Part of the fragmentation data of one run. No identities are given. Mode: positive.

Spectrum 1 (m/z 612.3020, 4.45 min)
[117.1415, 248]  [145.1349, 282]  [175.9909, 367]  [217.9952, 290]  [262.0720, 282]  [287.0329, 444]  [287.1510, 273]  [324.0645, 282]  [325.2632, 248]  [340.9176, 324]  [367.1786, 273]  [369.1835, 282]  [401.1206, 290]  [417.1173, 469]  [419.1744, 418]  [434.1004, 469]  [465.1940, 444]  [467.1942, 307]  [468.2487, 333]  [497.1923, 999]  [498.2335, 376]  [501.1924, 290]  [507.3138, 282]  [518.1876, 265]  [526.1940, 333]  [568.3427, 265]  [583.3593, 435]  [595.1957, 299]

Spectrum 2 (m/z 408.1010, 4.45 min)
[84.0849, 522]  [112.1117, 601]  [112.1187, 722]  [149.0236, 384]  [149.0302, 797]  [161.0645, 504]  [193.0520, 522]  [223.0656, 548]  [235.0162, 477]  [238.1554, 486]  [242.1014, 955]  [253.1151, 591]  [265.1157, 371]  [303.1714, 628]  [309.1562, 442]  [310.1878, 415]  [319.1541, 801]  [320.1226, 433]  [321.1778, 672]  [327.1023, 522]  [327.1581, 486]  [335.2890, 513]  [343.2147, 433]  [363.1688, 442]  [390.1843, 507]  [390.2351, 486]  [391.1725, 999]  [391.2557, 690]

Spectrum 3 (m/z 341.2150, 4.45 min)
[83.0918, 83]  [100.0815, 86]  [111.0455, 73]  [112.1145, 999]  [113.1155, 202]  [114.0897, 69]  [123.1157, 72]  [125.0613, 115]  [126.1286, 70]  [155.1122, 72]  [157.0857, 202]  [165.0777, 73]  [166.1252, 75]  [172.1387, 127]  [181.1096, 80]  [183.0880, 72]  [200.0793, 126]  [202.1119, 202]  [212.1334, 104]  [213.1180, 150]  [225.1525, 100]  [241.0743, 116]  [259.1125, 100]  [260.1199, 99]  [267.1272, 91]  [270.1570, 103]  [323.2320, 108]  [324.1322, 115]

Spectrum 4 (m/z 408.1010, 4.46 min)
[112.1113, 487]  [149.0242, 662]  [172.0706, 365]  [175.0473, 297]  [193.0489, 563]  [193.0580, 506]  [212.0920, 303]  [214.1172, 303]  [215.0291, 297]  [234.1580, 258]  [242.1731, 264]  [251.0868, 472]  [259.1817, 443]  [265.1042, 275]  [277.1580, 264]  [308.0844, 337]  [321.1719, 999]  [326.1025, 376]  [327.0970, 269]  [346.1918, 342]  [348.1239, 331]  [349.1576, 320]  [363.1765, 516]  [368.1534, 269]  [391.1359, 292]  [391.1729, 503]  [391.1877, 686]  [391.2659, 724]

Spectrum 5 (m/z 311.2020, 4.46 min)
[129.0665, 82]  [147.0775, 25]  [211.1444, 132]  [229.1544, 76]  [293.1732, 28]  [293.2221, 999]  [294.2260, 132]

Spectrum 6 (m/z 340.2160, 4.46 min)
[99.0503, 36]  [100.1117, 52]  [105.0752, 40]  [112.1137, 999]  [113.1173, 39]  [122.1044, 40]  [123.0510, 52]  [135.0861, 55]  [168.0861, 39]  [189.1407, 60]  [200.0731, 37]  [207.0461, 43]  [207.0654, 45]  [212.1030, 81]  [229.1325, 50]  [240.0652, 36]  [241.0608, 39]  [241.0946, 37]  [243.1562, 36]  [249.1438, 43]  [258.0776, 186]  [258.1122, 230]  [258.1253, 38]  [258.1470, 50]  [259.1506, 55]  [293.1681, 52]  [295.0880, 45]  [323.1649, 35]

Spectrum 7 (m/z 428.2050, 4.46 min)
[112.1095, 124]  [126.0526, 89]  [137.0933, 71]  [147.0824, 96]  [151.0856, 93]  [161.0993, 116]  [179.0287, 388]  [185.0133, 83]  [187.1186, 120]  [206.0915, 143]  [211.1607, 78]  [215.1664, 73]  [252.0855, 93]  [253.0624, 147]  [254.0861, 87]  [260.1043, 163]  [260.1740, 78]  [284.1280, 111]  [285.1364, 131]  [290.1063, 74]  [300.1947, 69]  [302.1398, 138]  [303.1487, 114]  [318.1807, 98]  [326.1923, 82]  [346.1679, 999]  [347.1647, 261]  [385.1884, 144]

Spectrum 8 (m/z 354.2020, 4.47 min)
[55.0596, 62]  [70.0669, 75]  [99.0449, 64]  [112.1116, 999]  [113.1129, 54]  [113.1201, 101]  [114.0960, 89]  [114.1403, 118]  [144.0662, 56]  [149.0220, 77]  [149.0325, 77]  [165.0572, 70]  [168.1589, 82]  [179.0672, 55]  [180.1310, 59]  [209.1210, 133]  [209.1637, 59]  [225.1580, 63]  [227.1347, 55]  [227.1446, 61]  [228.1656, 78]  [253.1514, 55]  [255.0888, 88]  [258.0813, 58]  [273.0912, 124]  [273.1487, 96]  [325.1622, 59]  [337.2216, 57]

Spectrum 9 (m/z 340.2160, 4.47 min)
[83.0930, 60]  [112.1121, 999]  [132.0208, 62]  [140.0730, 57]  [149.0233, 64]  [149.0312, 83]  [149.0638, 51]  [179.0699, 61]  [207.0676, 53]  [212.1080, 116]  [217.1300, 57]  [240.0679, 64]  [240.0794, 94]  [240.0989, 106]  [240.1084, 49]  [241.1669, 79]  [252.1387, 55]  [258.0828, 183]  [258.1141, 233]  [259.1117, 112]  [259.1405, 58]  [260.0827, 73]  [267.0520, 54]  [278.2253, 88]  [280.2123, 52]  [322.2162, 57]  [323.1496, 81]  [323.2359, 49]

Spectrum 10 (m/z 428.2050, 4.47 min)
[83.0855, 67]  [100.1180, 119]  [103.0389, 91]  [112.1101, 163]  [112.1162, 189]  [112.1217, 96]  [114.0902, 166]  [117.0751, 81]  [177.9795, 78]  [179.0324, 133]  [183.1035, 71]  [184.1010, 75]  [197.0428, 102]  [234.1703, 84]  [241.1367, 83]  [250.0997, 73]  [255.1016, 86]  [290.1522, 73]  [299.0992, 143]  [302.1487, 187]  [346.1654, 999]  [347.1008, 88]  [347.1674, 96]  [347.1791, 155]  [362.7157, 68]  [384.2130, 109]  [388.1569, 75]  [410.2642, 78]

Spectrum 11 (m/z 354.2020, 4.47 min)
[87.0507, 79]  [112.1107, 999]  [139.0824, 82]  [161.9998, 88]  [162.0597, 122]  [177.0871, 82]  [177.1002, 105]  [183.1579, 173]  [190.0995, 227]  [207.0716, 107]  [212.0779, 123]  [213.0853, 105]  [226.0902, 91]  [226.1699, 114]  [227.1473, 95]  [233.1075, 88]  [236.0585, 107]  [253.1850, 90]  [254.0720, 163]  [254.0929, 114]  [255.1135, 129]  [272.0967, 101]  [272.1312, 117]  [319.2089, 102]  [336.1014, 80]  [337.1628, 120]  [337.2128, 84]  [354.2065, 130]

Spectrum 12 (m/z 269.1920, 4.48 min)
[83.0552, 29]  [83.0855, 105]  [88.0385, 55]  [105.0640, 83]  [112.1127, 999]  [113.1133, 32]  [117.0730, 30]  [150.1347, 22]  [157.0675, 24]  [158.1193, 243]  [158.1306, 46]  [169.1378, 28]  [170.1167, 126]  [170.1250, 30]  [187.0115, 21]  [187.1439, 278]  [188.1532, 26]  [192.0760, 29]  [206.1567, 21]  [213.1268, 42]

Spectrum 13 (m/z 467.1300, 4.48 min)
[102.0930, 482]  [112.1101, 570]  [112.1179, 978]  [149.0223, 364]  [173.0596, 999]  [207.0640, 593]  [212.0929, 398]  [231.0957, 440]  [265.0551, 339]  [289.1242, 350]  [289.1395, 508]  [305.1760, 618]  [321.1503, 398]  [351.1576, 466]  [354.1979, 372]  [386.1196, 503]  [386.1330, 347]  [386.1712, 423]  [421.1509, 356]  [422.1478, 364]  [422.2176, 364]  [426.1535, 398]  [449.2285, 381]  [450.1431, 441]  [450.2285, 496]  [450.2432, 381]  [450.3130, 356]  [467.1291, 581]

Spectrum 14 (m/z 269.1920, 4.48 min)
[83.0852, 45]  [91.0563, 35]  [100.1171, 24]  [105.0632, 47]  [105.0685, 48]  [109.0371, 28]  [112.1129, 999]  [113.1213, 29]  [142.1231, 32]  [157.0800, 37]  [158.1173, 181]  [158.1250, 96]  [170.0609, 23]  [170.1101, 33]  [170.1212, 193]  [187.1087, 21]  [187.1414, 192]  [187.1501, 101]  [188.1133, 38]  [239.1397, 24]

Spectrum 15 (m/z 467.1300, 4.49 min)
[112.1110, 370]  [145.1013, 479]  [185.0503, 657]  [190.1281, 416]  [210.1429, 324]  [231.0930, 370]  [241.1628, 444]  [250.0948, 462]  [262.2123, 333]  [265.1147, 379]  [275.1520, 509]  [286.1297, 426]  [293.0480, 481]  [303.1175, 324]  [306.1072, 398]  [322.1476, 388]  [331.1559, 462]  [335.1562, 342]  [353.2654, 823]  [407.1866, 342]  [423.1558, 333]  [424.2585, 342]  [432.2020, 999]  [449.1898, 333]  [449.2215, 333]  [450.2074, 379]  [450.2980, 518]  [459.1346, 370]

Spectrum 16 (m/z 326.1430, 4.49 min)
[112.1107, 25]  [113.1209, 46]  [114.0569, 22]  [115.0600, 33]  [138.0580, 118]  [197.1344, 33]  [208.0823, 77]  [226.0806, 52]  [226.0913, 80]  [244.0962, 999]  [245.0980, 136]  [308.2448, 23]  [309.2302, 21]  [311.1227, 22]  [311.1384, 26]

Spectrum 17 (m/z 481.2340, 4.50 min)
[112.1096, 41]  [120.0836, 36]  [128.0754, 49]  [207.0679, 85]  [207.0782, 62]  [208.0694, 71]  [225.0835, 40]  [241.1588, 44]  [265.1018, 101]  [265.1101, 42]  [265.1266, 43]  [266.1071, 38]  [266.1201, 107]  [270.1769, 36]  [294.2152, 44]  [339.0771, 65]  [351.1106, 44]  [353.1554, 51]  [365.1068, 39]  [365.1247, 113]  [365.2163, 62]  [397.1935, 43]  [399.0318, 37]  [399.1291, 40]  [440.1592, 44]  [463.2505, 999]  [464.2626, 158]  [464.3466, 43]

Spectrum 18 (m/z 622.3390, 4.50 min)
[89.0568, 270]  [89.0658, 239]  [103.0380, 517]  [103.0445, 501]  [133.0763, 398]  [133.0860, 999]  [147.0643, 474]  [163.0968, 229]  [175.0935, 154]  [177.1141, 478]  [222.1408, 158]  [235.1279, 183]  [297.1998, 250]  [311.8939, 175]  [345.0815, 250]  [389.0672, 145]  [389.2478, 183]  [401.0387, 158]  [449.1330, 175]  [450.1742, 145]  [522.5110, 187]  [551.2542, 216]  [587.3333, 158]  [595.1810, 270]  [600.6541, 187]  [605.3396, 154]  [605.4300, 250]  [606.2100, 145]

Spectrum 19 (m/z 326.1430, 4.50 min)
[112.1109, 56]  [113.1157, 28]  [137.0485, 33]  [138.0558, 120]  [197.1358, 22]  [200.1164, 26]  [208.0783, 33]  [226.0852, 85]  [244.0972, 999]  [244.1314, 25]  [245.1020, 165]  [308.2459, 44]

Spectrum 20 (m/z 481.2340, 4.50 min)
[112.1136, 125]  [150.0233, 37]  [208.0692, 84]  [223.1488, 42]  [225.0927, 58]  [242.1513, 56]  [253.0728, 67]  [257.0940, 35]  [265.1065, 97]  [265.1246, 45]  [266.1220, 55]  [268.1249, 43]  [272.0617, 38]  [287.0375, 33]  [302.1015, 33]  [319.1302, 55]  [333.1481, 35]  [337.1738, 52]  [342.1400, 34]  [349.1452, 36]  [353.2269, 69]  [419.2109, 33]  [435.1265, 73]  [436.2115, 55]  [463.1998, 50]  [463.2553, 999]  [464.2266, 52]  [464.2554, 118]

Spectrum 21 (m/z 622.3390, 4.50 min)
[89.0628, 546]  [103.0416, 450]  [103.0463, 291]  [131.0713, 128]  [133.0854, 999]  [134.0964, 131]  [147.0642, 114]  [157.0883, 122]  [177.1081, 222]  [177.1225, 213]  [191.0849, 120]  [191.0981, 120]  [207.1217, 162]  [225.0517, 111]  [319.1481, 102]  [393.1617, 102]  [394.2865, 137]  [409.1273, 154]  [447.1921, 171]  [521.3968, 125]  [527.1865, 137]  [537.2453, 128]  [547.3370, 114]  [550.0861, 171]  [574.2968, 157]  [583.2111, 168]  [605.2435, 111]  [605.3644, 111]

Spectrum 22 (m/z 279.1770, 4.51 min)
[69.0443, 95]  [69.0503, 28]  [97.0414, 30]  [115.0511, 999]  [173.0522, 23]  [179.1232, 43]  [197.1291, 950]  [198.1299, 41]  [201.0471, 913]  [202.0518, 54]

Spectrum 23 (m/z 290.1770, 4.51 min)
[83.0883, 28]  [106.0700, 28]  [112.1091, 43]  [112.1181, 55]  [117.0714, 40]  [128.0599, 28]  [131.0494, 38]  [135.0784, 30]  [135.0896, 53]  [144.0912, 33]  [151.0814, 31]  [155.0804, 34]  [162.1265, 27]  [190.0857, 43]  [190.1224, 706]  [191.1195, 230]  [191.1288, 55]  [201.1168, 28]  [208.1358, 999]  [209.1056, 29]  [209.1340, 94]  [209.1475, 36]  [230.0833, 34]  [244.1599, 30]  [245.1329, 43]  [263.1297, 34]  [272.1620, 33]  [272.2083, 56]

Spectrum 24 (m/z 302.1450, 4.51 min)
[80.0623, 37]  [81.0664, 40]  [83.0880, 49]  [105.0358, 63]  [105.0742, 56]  [112.1133, 999]  [113.1180, 42]  [114.0557, 37]  [119.0709, 78]  [121.0428, 104]  [136.0459, 49]  [175.1167, 38]  [176.1009, 42]  [204.0612, 45]  [212.0803, 48]  [220.1076, 49]  [220.1283, 57]  [220.9663, 49]  [221.1034, 40]  [221.1297, 192]  [225.0455, 52]  [237.0532, 44]  [238.0605, 38]  [245.1635, 37]  [256.1742, 38]  [257.1306, 67]  [266.0466, 62]  [267.0337, 42]

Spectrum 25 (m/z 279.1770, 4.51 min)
[69.0465, 101]  [115.0503, 941]  [173.0501, 20]  [197.1288, 999]  [198.1338, 99]  [201.0470, 621]  [202.0465, 42]  [202.0580, 26]

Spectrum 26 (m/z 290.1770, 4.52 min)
[92.0497, 34]  [98.0692, 39]  [109.0440, 28]  [110.0590, 57]  [112.1079, 55]  [112.1183, 92]  [114.0918, 47]  [117.0630, 57]  [117.0730, 44]  [120.0757, 38]  [131.0480, 27]  [144.0811, 26]  [145.0760, 29]  [145.1062, 55]  [162.1263, 27]  [178.0155, 29]  [190.0897, 43]  [190.1250, 999]  [191.1177, 193]  [191.1278, 81]  [208.1343, 925]  [208.1495, 117]  [209.0998, 27]  [209.1380, 107]  [249.1075, 26]  [263.1343, 30]  [272.1998, 31]  [273.2067, 42]

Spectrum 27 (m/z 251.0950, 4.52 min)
[95.0331, 78]  [107.0815, 141]  [112.0407, 65]  [112.0507, 59]  [115.0608, 76]  [121.0295, 298]  [123.0219, 71]  [123.0863, 78]  [124.1113, 141]  [125.1011, 65]  [127.9985, 68]  [130.0758, 55]  [145.0768, 66]  [145.1019, 75]  [149.0258, 999]  [150.0170, 57]  [152.1064, 71]  [167.1445, 62]  [168.9825, 57]  [170.0666, 60]  [191.0762, 57]  [193.0183, 63]  [193.0499, 342]  [193.0741, 53]  [193.0855, 275]  [194.0589, 60]  [194.0912, 58]  [206.0571, 68]

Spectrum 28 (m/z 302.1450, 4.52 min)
[79.0597, 58]  [105.0303, 80]  [110.1047, 75]  [112.1122, 999]  [113.1132, 152]  [115.0551, 71]  [121.0434, 150]  [144.0794, 70]  [144.1027, 58]  [149.0734, 108]  [152.1216, 206]  [165.0717, 58]  [173.0648, 131]  [184.0729, 68]  [187.0789, 72]  [199.0731, 58]  [202.0882, 55]  [203.1207, 81]  [204.0655, 81]  [221.0901, 95]  [221.1176, 77]  [221.1309, 136]  [222.1501, 65]  [257.1351, 57]  [261.1172, 70]  [266.0424, 101]  [266.0562, 107]  [267.0367, 162]

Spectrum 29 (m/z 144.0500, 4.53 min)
[50.0156, 35]  [51.0256, 33]  [77.0394, 306]  [79.0532, 49]  [89.0330, 41]  [89.0402, 137]  [90.0468, 169]  [91.0534, 437]  [91.0609, 215]  [97.0000, 63]  [103.0552, 68]  [105.0700, 113]  [115.0525, 687]  [115.0601, 796]  [116.0557, 271]  [116.0746, 103]  [117.0580, 559]  [117.0691, 217]  [117.0758, 85]  [118.0607, 33]  [118.0674, 99]  [126.0463, 63]  [127.0551, 999]  [128.0474, 60]  [128.0569, 405]  [129.0637, 310]  [130.0647, 40]  [142.0681, 338]

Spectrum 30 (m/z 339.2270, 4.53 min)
[112.1080, 102]  [112.1157, 124]  [121.0682, 87]  [128.0685, 51]  [135.0812, 71]  [149.0258, 173]  [159.0527, 52]  [190.1337, 68]  [208.0449, 64]  [210.1502, 646]  [211.1508, 144]  [212.1068, 693]  [230.1295, 89]  [235.1318, 62]  [240.0659, 74]  [240.1001, 231]  [240.1205, 180]  [241.0859, 70]  [257.0923, 86]  [257.1488, 133]  [257.1561, 59]  [258.0773, 256]  [258.1133, 999]  [282.1009, 89]  [293.2009, 64]  [321.2345, 73]  [321.2596, 143]  [339.2245, 130]

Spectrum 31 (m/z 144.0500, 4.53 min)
[63.0309, 36]  [77.0405, 147]  [89.0422, 56]  [91.0547, 268]  [91.0592, 87]  [103.9626, 25]  [105.0754, 49]  [115.0545, 999]  [116.0639, 256]  [117.0585, 201]  [117.0695, 175]  [118.0603, 46]  [118.0665, 51]  [127.0546, 268]  [128.0488, 92]  [128.0596, 51]  [129.0690, 37]  [142.0650, 38]

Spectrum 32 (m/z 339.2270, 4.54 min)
[83.0910, 142]  [111.0443, 197]  [112.1119, 538]  [112.1182, 180]  [128.0685, 192]  [135.0820, 296]  [138.0611, 134]  [198.1176, 132]  [207.0645, 152]  [210.1434, 368]  [210.1526, 999]  [211.0926, 107]  [211.1567, 121]  [212.1072, 966]  [213.2020, 128]  [239.1778, 147]  [240.1023, 296]  [240.1263, 100]  [257.1490, 209]  [258.0767, 695]  [258.0894, 136]  [258.1084, 651]  [258.1231, 441]  [259.1661, 107]  [298.2635, 152]  [321.1427, 108]  [322.2525, 99]  [339.2286, 364]

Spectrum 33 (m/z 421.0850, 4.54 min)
[112.1129, 106]  [120.0873, 27]  [149.0237, 65]  [149.0369, 55]  [204.9950, 35]  [207.0689, 86]  [215.0539, 288]  [233.0752, 26]  [236.0796, 29]  [247.0601, 72]  [265.1131, 33]  [281.0865, 27]  [299.0947, 36]  [305.1008, 999]  [305.1761, 26]  [306.1053, 90]  [320.1561, 46]  [321.1382, 25]  [331.1148, 110]  [346.1070, 42]  [361.1764, 28]  [363.0704, 291]  [363.0842, 67]  [364.0861, 25]  [381.1849, 35]  [403.1031, 58]  [403.2039, 39]  [405.2008, 33]

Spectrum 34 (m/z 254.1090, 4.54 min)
[67.0594, 50]  [83.0900, 56]  [98.0619, 125]  [108.0475, 88]  [109.0375, 106]  [112.0470, 67]  [115.0331, 148]  [120.0096, 197]  [126.0517, 171]  [127.0673, 49]  [128.0625, 97]  [129.0729, 56]  [136.0403, 225]  [137.0201, 49]  [138.0606, 57]  [141.0750, 67]  [153.0707, 49]  [154.0502, 999]  [155.0477, 70]  [172.0646, 191]  [172.0833, 103]  [172.1028, 65]  [172.9800, 57]  [183.0820, 94]  [184.0859, 83]  [210.0917, 64]  [236.1029, 56]  [237.0788, 69]

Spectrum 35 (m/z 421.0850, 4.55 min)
[112.1150, 100]  [126.1293, 29]  [149.0220, 78]  [180.1141, 28]  [207.0522, 28]  [207.0643, 98]  [207.0724, 33]  [208.0772, 27]  [215.0533, 355]  [229.1402, 28]  [238.1775, 27]  [247.0578, 144]  [265.1055, 29]  [273.0923, 48]  [305.1016, 999]  [305.1605, 75]  [306.0977, 127]  [311.1614, 42]  [311.1910, 41]  [323.2884, 33]  [331.1121, 88]  [331.1259, 121]  [339.0728, 30]  [340.1246, 52]  [363.0669, 216]  [363.0899, 53]  [390.2346, 26]  [403.0920, 99]

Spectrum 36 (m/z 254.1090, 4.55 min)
[83.0521, 163]  [84.0433, 132]  [91.0527, 102]  [106.0798, 95]  [108.0467, 234]  [109.0275, 157]  [110.0598, 113]  [110.0654, 268]  [111.0421, 246]  [111.0492, 101]  [112.1087, 91]  [126.0580, 444]  [126.0644, 240]  [128.0586, 97]  [136.0408, 333]  [136.0535, 155]  [137.0246, 316]  [137.0352, 95]  [153.0683, 112]  [154.0478, 999]  [154.0560, 979]  [154.1194, 124]  [165.0734, 107]  [172.0518, 97]  [172.0604, 287]  [195.0914, 122]  [210.0984, 91]  [226.0850, 95]

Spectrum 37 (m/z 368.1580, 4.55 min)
[93.0777, 88]  [112.1107, 511]  [113.1044, 81]  [116.0359, 93]  [118.0788, 86]  [149.0301, 82]  [194.0564, 172]  [204.9801, 170]  [205.0237, 79]  [210.0455, 188]  [221.1264, 81]  [226.0652, 124]  [235.0798, 91]  [237.0712, 111]  [249.0114, 79]  [255.9993, 95]  [265.1036, 149]  [268.1003, 113]  [269.1572, 90]  [270.0587, 81]  [286.1049, 999]  [287.1121, 219]  [287.1380, 93]  [311.1992, 109]  [323.1139, 91]  [323.1656, 88]  [333.2119, 84]  [351.2242, 131]

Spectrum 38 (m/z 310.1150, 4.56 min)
[150.0186, 123]  [228.0658, 999]  [228.1029, 44]  [229.0692, 102]

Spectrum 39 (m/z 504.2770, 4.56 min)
[73.0284, 452]  [87.0483, 163]  [89.0584, 377]  [89.0654, 380]  [91.0586, 84]  [93.0354, 125]  [133.0841, 999]  [133.0932, 413]  [177.1103, 382]  [197.1359, 86]  [205.1065, 231]  [207.0710, 90]  [221.1379, 90]  [265.1132, 99]  [273.1691, 137]  [319.1518, 111]  [332.1676, 113]  [350.0536, 84]  [401.0867, 153]  [404.9945, 80]  [417.2014, 86]  [422.1519, 157]  [424.4143, 101]  [429.1559, 127]  [431.1634, 82]  [481.1512, 127]  [487.1665, 193]  [504.2822, 324]

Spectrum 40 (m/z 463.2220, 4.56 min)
[112.0443, 347]  [114.0924, 380]  [128.1099, 413]  [182.1265, 385]  [191.0838, 460]  [193.0503, 338]  [204.1338, 450]  [207.0692, 505]  [245.0576, 431]  [247.1379, 357]  [265.1159, 338]  [269.1107, 497]  [301.0018, 375]  [321.1683, 441]  [347.1190, 403]  [362.2007, 563]  [363.1211, 535]  [370.1346, 347]  [375.1860, 460]  [381.1127, 441]  [381.1331, 413]  [382.1337, 623]  [382.1759, 441]  [402.2828, 347]  [408.3058, 460]  [419.1323, 999]  [445.2276, 366]  [446.1888, 647]

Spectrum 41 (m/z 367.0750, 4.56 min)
[111.0602, 83]  [112.1090, 206]  [112.1172, 238]  [142.0713, 73]  [149.0237, 999]  [159.0837, 76]  [182.0490, 76]  [189.0575, 356]  [189.0670, 114]  [193.0180, 100]  [193.0478, 413]  [193.0572, 227]  [194.9876, 77]  [204.9760, 99]  [207.0674, 201]  [221.1162, 76]  [225.0413, 114]  [237.1113, 101]  [240.1723, 81]  [240.1824, 76]  [251.0893, 117]  [285.0826, 93]  [285.0927, 129]  [285.1357, 86]  [294.0976, 220]  [307.1397, 73]  [309.1796, 83]  [331.1654, 106]

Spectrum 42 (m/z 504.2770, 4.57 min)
[73.0201, 147]  [73.0267, 560]  [73.0331, 135]  [87.0476, 171]  [89.0600, 999]  [131.0681, 121]  [133.0840, 857]  [133.0915, 603]  [166.1298, 104]  [177.1145, 368]  [182.1214, 177]  [193.0161, 139]  [205.1065, 211]  [205.1160, 122]  [207.0666, 548]  [211.1514, 162]  [234.1960, 165]  [301.1395, 125]  [348.2974, 127]  [351.1360, 110]  [368.2470, 130]  [401.1078, 157]  [405.1418, 110]  [443.1741, 104]  [453.8551, 151]  [459.2924, 371]  [487.2922, 219]  [496.2271, 151]

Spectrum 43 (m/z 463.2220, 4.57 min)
[105.0373, 81]  [113.1194, 116]  [114.0937, 102]  [204.9792, 144]  [208.0678, 92]  [208.0749, 117]  [216.0104, 81]  [225.0336, 111]  [227.0511, 95]  [230.0524, 137]  [241.1568, 151]  [247.0182, 199]  [256.0208, 123]  [257.9470, 100]  [260.1158, 93]  [299.1052, 90]  [318.2235, 121]  [359.0824, 88]  [359.1482, 100]  [381.1870, 118]  [382.1436, 255]  [401.1888, 130]  [419.2294, 116]  [425.2171, 100]  [441.3115, 83]  [445.1916, 154]  [445.2053, 104]  [463.2264, 999]

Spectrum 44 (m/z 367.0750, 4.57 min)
[109.1059, 170]  [112.1127, 235]  [121.0314, 85]  [133.9816, 69]  [144.0869, 72]  [149.0247, 999]  [149.0340, 163]  [175.0116, 159]  [179.0731, 76]  [189.0552, 211]  [193.0543, 477]  [194.0527, 80]  [195.0715, 94]  [204.9806, 90]  [207.0688, 77]  [222.0919, 93]  [239.0452, 83]  [240.1078, 147]  [244.0431, 138]  [251.0854, 162]  [251.0998, 73]  [252.0929, 86]  [267.1687, 125]  [269.1603, 89]  [281.0414, 69]  [286.1062, 125]  [286.1387, 72]  [309.1680, 77]

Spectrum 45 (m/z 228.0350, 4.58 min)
[77.0401, 176]  [83.0846, 76]  [105.0352, 999]  [106.0406, 49]  [122.0245, 52]  [123.0317, 60]  [124.0422, 114]  [127.0574, 101]  [128.0646, 67]  [129.0664, 109]  [139.0562, 58]  [147.0988, 56]  [154.0645, 47]  [154.0732, 79]  [155.0513, 112]  [155.0821, 49]  [156.0828, 178]  [167.0721, 115]  [182.0601, 849]  [183.0446, 65]  [183.0546, 61]  [183.0665, 76]  [184.0736, 158]  [200.0803, 91]  [210.0558, 146]  [211.0673, 46]  [213.1092, 45]  [226.0527, 87]

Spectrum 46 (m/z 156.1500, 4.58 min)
[70.0228, 37]  [78.0344, 35]  [83.0166, 33]  [85.0321, 33]  [89.0382, 37]  [89.0433, 66]  [97.9689, 46]  [99.0119, 57]  [102.0452, 77]  [104.0515, 33]  [109.9872, 48]  [114.9631, 33]  [115.0500, 75]  [115.0584, 37]  [116.0273, 33]  [116.0354, 39]  [127.0537, 135]  [127.0627, 48]  [128.0562, 215]  [128.0641, 999]  [129.0672, 50]  [130.0636, 40]  [141.0575, 86]  [141.0706, 156]  [142.0792, 40]  [153.0731, 53]  [154.0632, 79]  [154.0711, 136]

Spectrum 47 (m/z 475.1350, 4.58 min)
[112.1101, 156]  [119.0788, 225]  [148.0773, 135]  [164.1265, 169]  [177.1239, 135]  [183.1079, 152]  [193.0537, 162]  [217.0906, 169]  [241.1129, 176]  [273.0824, 183]  [311.1250, 197]  [312.1198, 225]  [330.1410, 149]  [334.1180, 169]  [342.1590, 169]  [345.1021, 142]  [347.1635, 169]  [383.2432, 156]  [395.1761, 162]  [399.1080, 857]  [417.1147, 999]  [417.2379, 149]  [430.2341, 142]  [435.1563, 142]  [439.1343, 197]  [439.2105, 156]  [448.2859, 207]  [457.1668, 176]

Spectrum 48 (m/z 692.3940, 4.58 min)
[89.0585, 248]  [99.0464, 131]  [99.0536, 101]  [111.0500, 87]  [131.0772, 86]  [133.0871, 591]  [155.0714, 378]  [156.0769, 131]  [173.0901, 112]  [177.1133, 319]  [195.1233, 106]  [243.1217, 121]  [243.1332, 105]  [287.1496, 313]  [288.1653, 95]  [305.1494, 123]  [305.1599, 217]  [331.1714, 102]  [343.0548, 181]  [349.1875, 139]  [379.0357, 115]  [582.4243, 102]  [587.3367, 153]  [675.3767, 999]  [675.3979, 352]  [675.4216, 116]  [676.3853, 184]  [692.4018, 310]

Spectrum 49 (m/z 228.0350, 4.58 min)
[77.0384, 235]  [83.0866, 60]  [105.0338, 999]  [106.0329, 44]  [122.0217, 75]  [124.0348, 76]  [124.0448, 147]  [127.0507, 100]  [128.0654, 46]  [129.0701, 127]  [141.0716, 37]  [154.0665, 206]  [155.0492, 83]  [155.0574, 49]  [155.0732, 39]  [156.0802, 70]  [165.0793, 42]  [167.0489, 37]  [167.0564, 39]  [167.0653, 41]  [182.0601, 794]  [182.0680, 318]  [183.0466, 90]  [183.0671, 156]  [184.0764, 255]  [210.0524, 80]  [211.0658, 139]  [226.0467, 42]

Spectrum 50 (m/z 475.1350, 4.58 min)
[112.1130, 112]  [129.0562, 134]  [133.0336, 147]  [133.0776, 134]  [149.0256, 117]  [163.1055, 117]  [179.0282, 123]  [193.0894, 156]  [196.1694, 115]  [199.1108, 112]  [205.0568, 112]  [207.0694, 401]  [212.7503, 169]  [220.0969, 131]  [327.1404, 172]  [348.1972, 142]  [355.1136, 131]  [362.1498, 153]  [371.1165, 199]  [372.3308, 131]  [387.2261, 123]  [397.3192, 123]  [399.1035, 384]  [417.1158, 999]  [418.1167, 158]  [452.7812, 191]  [457.1262, 115]  [471.3050, 112]

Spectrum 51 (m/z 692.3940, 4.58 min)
[89.0614, 313]  [111.0413, 79]  [117.0898, 79]  [131.0747, 71]  [131.0818, 67]  [133.0866, 739]  [155.0683, 183]  [173.0777, 88]  [173.0876, 74]  [177.1139, 295]  [199.1012, 61]  [239.1485, 62]  [243.1224, 64]  [261.1461, 69]  [305.1628, 113]  [331.1833, 87]  [349.1859, 188]  [393.2105, 149]  [419.2595, 60]  [437.2339, 125]  [535.1417, 77]  [587.3364, 220]  [592.2299, 68]  [631.3769, 76]  [675.3831, 999]  [676.3760, 82]  [676.3943, 268]  [692.4038, 116]

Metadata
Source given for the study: cover crops
Preparation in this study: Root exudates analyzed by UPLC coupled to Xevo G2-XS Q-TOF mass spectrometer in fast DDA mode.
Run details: material: root exudate
Project: CoverCrop RootExudates LCMS/MS DDA
Accession: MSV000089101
